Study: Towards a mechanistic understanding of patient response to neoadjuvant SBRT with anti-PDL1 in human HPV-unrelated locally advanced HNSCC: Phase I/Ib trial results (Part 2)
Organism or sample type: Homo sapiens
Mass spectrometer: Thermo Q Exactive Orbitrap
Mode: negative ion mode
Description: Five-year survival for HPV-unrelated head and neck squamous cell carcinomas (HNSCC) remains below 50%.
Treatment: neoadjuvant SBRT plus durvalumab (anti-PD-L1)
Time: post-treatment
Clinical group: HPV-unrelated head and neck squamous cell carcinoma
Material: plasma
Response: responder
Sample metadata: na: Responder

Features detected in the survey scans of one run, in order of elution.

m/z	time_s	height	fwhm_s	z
135.044	110	5.4e4	5	-
195.102	110	4.7e4	3	-
102.955	110	3.6e4	10	-
162.019	110	2.9e4	2	-
155.107	110	2.3e4	3	-
104.952	110	1.4e4	6	-
142.019	110	1.0e4	3	-
100.022	110	1.0e4	4	-
507.223	110	5.6e4	2	-
253.108	110	4.5e4	2	-
371.170	110	3.5e4	3	-
167.107	110	1.4e4	4	-
179.070	111	1.2e4	4	-
541.334	111	2.0e5	4	1
290.197	111	1.1e5	3	-
187.097	111	1.1e5	2	-
304.213	111	8.0e4	1	-
149.060	111	4.6e4	5	-
251.128	111	3.5e4	5	-
286.202	111	3.2e4	3	-
272.187	111	3.1e4	3	-
281.139	111	3.0e4	1	-
608.318	111	2.4e4	4	-
347.244	111	1.6e4	2	-
289.166	112	1.1e5	2	-
187.009	112	2.1e4	3	-
134.023	112	1.4e4	3	-
165.040	112	1.8e5	2	-
517.229	112	1.3e5	2	1
583.256	112	9.9e4	2	-
373.187	112	8.4e4	2	-
259.155	112	8.0e4	2	-
253.144	112	6.9e4	3	-
115.919	112	5.6e4	6	-
361.205	112	3.9e4	2	-
209.118	112	2.4e4	6	-
245.176	112	1.3e4	8	-
179.056	112	1.2e4	5	-
293.140	112	1.1e4	4	-
251.113	112	9.5e3	4	-
96.044	112	9.0e3	4	-
197.118	113	1.5e5	2	-
530.302	113	5.4e4	4	-
225.062	113	5.0e4	2	-
295.086	113	2.6e4	10	-
103.002	113	2.5e4	11	-
193.086	113	2.2e4	3	-
301.202	113	1.6e4	9	-
253.093	113	1.5e4	7	-
209.081	113	1.3e4	3	-
360.066	113	7.2e3	3	-
169.122	113	1.0e5	2	-
237.098	113	1.0e5	10	-
283.104	113	8.0e4	9	-
161.099	113	7.6e4	7	-
163.075	113	7.5e4	2	-
135.944	113	7.1e4	8	-
310.164	113	7.1e4	1	-
278.153	113	5.9e4	2	-
222.120	113	4.5e4	12	-
297.119	113	4.3e4	9	-
558.333	113	3.3e4	6	1
223.028	113	3.1e4	2	-
343.176	113	3.1e4	2	-
137.939	113	2.7e4	6	-
345.192	113	2.3e4	2	-
225.149	113	2.2e4	3	-
299.186	113	2.1e4	8	-
636.349	113	1.7e4	5	-
167.070	113	1.7e4	2	-
313.114	113	1.6e4	2	-
419.151	113	1.4e4	9	-
508.338	113	1.2e4	5	-
857.675	113	1.2e4	7	-
182.118	113	1.2e4	2	-
154.061	113	1.1e4	14	-
153.867	113	1.0e4	4	-
766.541	113	9.5e3	3	-
345.228	113	8.9e3	4	-
444.142	113	8.3e3	8	-
202.073	113	8.3e3	4	-
367.160	113	8.0e3	8	-
254.176	114	5.2e4	3	-
227.165	114	3.0e4	3	-
265.108	114	1.3e4	2	-
240.160	114	1.5e5	4	1
138.018	114	1.1e5	3	-
387.202	114	4.2e4	2	-
325.166	114	3.6e4	2	-
273.134	115	1.4e5	2	-
201.149	115	8.3e4	2	-
407.207	115	8.1e4	2	-
453.190	115	5.9e4	1	1
315.181	115	4.0e4	2	-
407.280	115	3.4e4	3	-
263.129	115	2.6e4	2	-
566.346	115	1.8e5	3	1
580.362	115	1.6e5	3	1
197.807	115	1.5e4	3	-
619.289	115	1.5e5	2	-
272.127	115	1.1e5	2	-
331.249	115	8.6e4	2	-
211.133	115	3.6e4	4	-
327.218	115	1.8e4	7	-
241.181	115	1.8e4	2	-
79.955	115	1.7e4	2	-
195.810	115	1.4e4	4	-
200.137	115	1.3e4	5	-
189.094	115	1.1e4	5	-
866.591	115	7.6e3	6	-
150.001	116	1.1e5	2	-
802.561	116	9.1e4	14	1
219.105	116	6.0e4	2	-
804.575	116	5.3e4	16	1
747.566	116	4.9e4	14	1
830.592	116	4.1e4	16	1
818.590	116	3.9e4	18	1
761.581	116	3.9e4	10	1
826.560	116	3.4e4	13	1
844.607	116	3.1e4	18	-
352.205	116	2.6e4	12	-
842.591	116	2.2e4	15	-
357.123	116	2.1e4	10	-
429.180	116	2.1e4	11	-
854.591	116	1.7e4	16	-
411.169	116	1.7e4	15	-
242.148	116	1.3e4	3	-
775.597	116	1.1e4	11	-
759.565	116	9.2e3	7	-
792.531	116	8.5e3	4	-
313.202	116	6.7e3	3	-
213.113	116	1.3e5	2	-
256.192	116	5.9e4	2	-
581.240	116	3.3e4	2	-
828.576	116	2.9e4	16	1
366.166	116	1.6e4	11	-
745.549	116	1.3e4	6	-
616.362	116	1.1e4	3	-
776.544	116	8.4e3	8	-
852.573	116	7.5e3	4	-
255.160	117	9.0e4	3	-
279.164	117	9.0e4	2	-
437.198	117	8.9e4	2	-
451.214	117	5.7e4	2	-
290.197	117	3.9e4	2	-
217.144	117	9.3e3	2	-
168.029	117	7.7e3	2	-
141.091	117	2.4e5	2	-
129.091	117	2.3e5	3	1
309.174	117	2.3e5	2	1
152.034	117	3.8e4	2	-
272.187	117	2.3e4	2	-
223.133	117	1.8e4	2	-
287.223	117	1.3e4	3	-
341.174	117	8.9e3	9	-
800.544	117	8.4e3	6	-
219.088	117	7.7e3	5	-
530.302	118	1.9e5	3	1
480.309	118	1.9e5	3	1
351.203	118	1.5e5	12	-
353.200	118	1.3e5	2	-
305.215	118	9.7e4	2	-
215.165	118	8.8e4	2	-
816.576	118	8.2e4	13	1
166.993	118	7.9e4	2	-
365.164	118	6.8e4	13	-
433.236	118	6.3e4	2	-
453.271	118	5.2e4	26	-
457.236	118	4.4e4	1	-
269.176	118	3.3e4	5	-
840.576	118	3.0e4	15	1
608.318	118	2.6e4	2	1
467.301	118	2.5e4	1	-
212.999	118	2.4e4	1	-
227.014	118	2.0e4	2	-
221.103	118	1.9e4	9	-
612.261	118	1.8e4	3	1
845.610	118	1.7e4	16	1
622.333	118	1.6e4	2	-
453.286	118	1.6e4	1	-
468.289	118	1.6e4	12	-
537.330	118	1.5e4	2	-
407.265	118	1.4e4	12	-
183.010	118	1.4e4	3	-
371.138	118	1.4e4	10	-
843.595	118	1.3e4	14	-
733.550	118	1.3e4	10	-
443.195	118	1.3e4	6	-
383.175	118	1.3e4	6	-
284.268	118	1.1e4	10	-
403.288	118	9.6e3	10	-
869.611	118	8.8e3	8	-
297.171	118	8.3e3	2	-
810.529	118	6.4e3	5	-
199.133	118	1.1e5	6	-
112.987	118	9.1e4	6	-
397.226	118	5.5e4	1	-
557.320	118	4.8e4	5	-
323.190	118	4.1e4	2	-
121.101	118	2.4e4	2	-
